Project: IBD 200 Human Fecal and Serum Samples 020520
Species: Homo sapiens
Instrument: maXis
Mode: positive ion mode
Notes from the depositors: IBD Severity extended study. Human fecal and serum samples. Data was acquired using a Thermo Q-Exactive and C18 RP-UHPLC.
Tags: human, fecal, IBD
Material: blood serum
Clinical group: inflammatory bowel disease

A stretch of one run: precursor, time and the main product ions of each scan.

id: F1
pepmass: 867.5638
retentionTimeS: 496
Mz: [133.0855, 184.0722, 603.5343, 604.5450, 623.5013, 666.4855, 667.4885, 723.4941, 725.5524, 747.5043, 753.5966, 780.5414, 782.5613, 806.5619, 807.5735, 809.6426, 810.6732]
height: [30.9, 100.0, 75.0, 36.1, 22.6, 27.4, 35.3, 24.2, 63.9, 36.5, 28.2, 42.0, 27.0, 92.8, 35.3, 31.3, 23.8]

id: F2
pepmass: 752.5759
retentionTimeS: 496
Mz: [184.0731, 361.2743, 362.2779, 385.2758, 386.2763, 392.2899, 611.5391, 612.5451, 694.5150, 695.5186, 725.5594, 726.5607, 750.0414, 750.5536]
height: [100.0, 30.6, 12.2, 9.2, 8.0, 11.3, 7.2, 3.9, 5.8, 4.5, 15.2, 6.9, 4.8, 4.1]

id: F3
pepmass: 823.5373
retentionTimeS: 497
Mz: [86.0970, 104.1051, 133.0853, 184.0735, 478.3403, 637.5169, 666.4894, 725.5367, 753.5919, 765.4511, 806.5811, 820.6136, 821.6086]
height: [4.7, 5.2, 4.2, 100.0, 4.2, 8.0, 4.6, 6.2, 5.9, 3.5, 5.8, 5.2, 4.7]

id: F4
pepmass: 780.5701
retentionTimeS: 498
Mz: [146.9817, 184.0727, 185.0758, 575.5056, 577.5182, 597.4852, 598.4865, 599.5007, 721.4791, 722.4846, 723.4933]
height: [15.7, 100.0, 5.0, 3.1, 3.6, 8.3, 4.3, 7.0, 10.7, 4.2, 8.6]

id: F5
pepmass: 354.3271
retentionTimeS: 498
Mz: [82.0650, 86.0966, 95.0856, 98.9832, 104.9882, 123.0394, 124.9991, 184.0731, 185.0743, 236.2392, 264.2693, 265.2708]
height: [8.3, 3.9, 5.7, 5.4, 3.7, 3.1, 27.8, 100.0, 4.7, 3.5, 33.4, 9.1]

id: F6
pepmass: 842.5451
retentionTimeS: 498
Mz: [146.9817, 184.0729, 185.0781, 186.0794, 504.3416, 599.5011, 666.4831, 667.4974, 721.4873, 723.5062, 724.4913, 725.5602, 726.5590, 780.5518, 781.5591, 782.5647, 783.5627, 840.5219]
height: [10.9, 100.0, 9.3, 6.6, 7.0, 9.5, 9.5, 6.5, 11.9, 9.7, 14.6, 32.6, 9.1, 34.6, 25.8, 58.7, 10.3, 7.4]

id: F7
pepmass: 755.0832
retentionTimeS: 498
Mz: [184.0729, 185.0765, 361.2742]
height: [100.0, 3.3, 4.6]

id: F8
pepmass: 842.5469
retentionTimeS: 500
Mz: [146.9809, 184.0723, 185.0747, 186.0780, 478.3331, 599.5032, 666.4891, 721.4741, 723.5009, 724.4936, 724.5222, 725.5667, 780.5493, 781.5532, 782.5720, 783.5771, 838.5126, 840.5405]
height: [13.4, 100.0, 7.8, 9.1, 7.8, 12.8, 17.3, 12.3, 15.7, 8.1, 9.4, 12.4, 36.8, 15.1, 32.4, 19.0, 8.1, 12.6]

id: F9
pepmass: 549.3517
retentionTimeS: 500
Mz: [86.0967, 137.0983, 268.1304, 313.2035, 321.2141, 341.1784, 363.1754, 478.3435, 506.3575, 547.4086]
height: [87.5, 48.5, 46.9, 93.0, 50.0, 46.1, 47.7, 100.0, 68.8, 52.4]

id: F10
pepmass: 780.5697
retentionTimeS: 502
Mz: [86.0963, 146.9812, 184.0727, 185.0757, 575.5041, 577.5193, 597.4853, 598.4906, 599.5013, 600.5024, 721.4769, 722.4829, 723.4941, 724.4984]
height: [6.6, 36.2, 100.0, 4.4, 7.4, 8.4, 19.9, 7.7, 17.4, 5.7, 20.9, 9.2, 19.8, 7.3]

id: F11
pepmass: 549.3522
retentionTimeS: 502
Mz: [86.0969, 251.1255, 295.1958, 296.2000, 307.1490, 313.2087, 331.2187, 341.1834, 343.1992, 357.2260, 478.3254, 506.3635, 513.3498, 547.2847]
height: [20.2, 17.6, 100.0, 25.0, 17.0, 53.6, 40.2, 18.2, 19.3, 18.2, 70.5, 21.4, 19.3, 19.6]

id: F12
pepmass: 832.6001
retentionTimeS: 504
Mz: [86.0953, 146.9813, 184.0728, 185.0734, 647.5022, 648.5081, 649.5165, 652.6050, 771.4943, 773.5098, 774.5319, 776.5919, 830.5710]
height: [4.4, 7.2, 100.0, 5.7, 7.8, 3.8, 8.9, 5.7, 7.5, 9.8, 4.0, 4.4, 10.7]
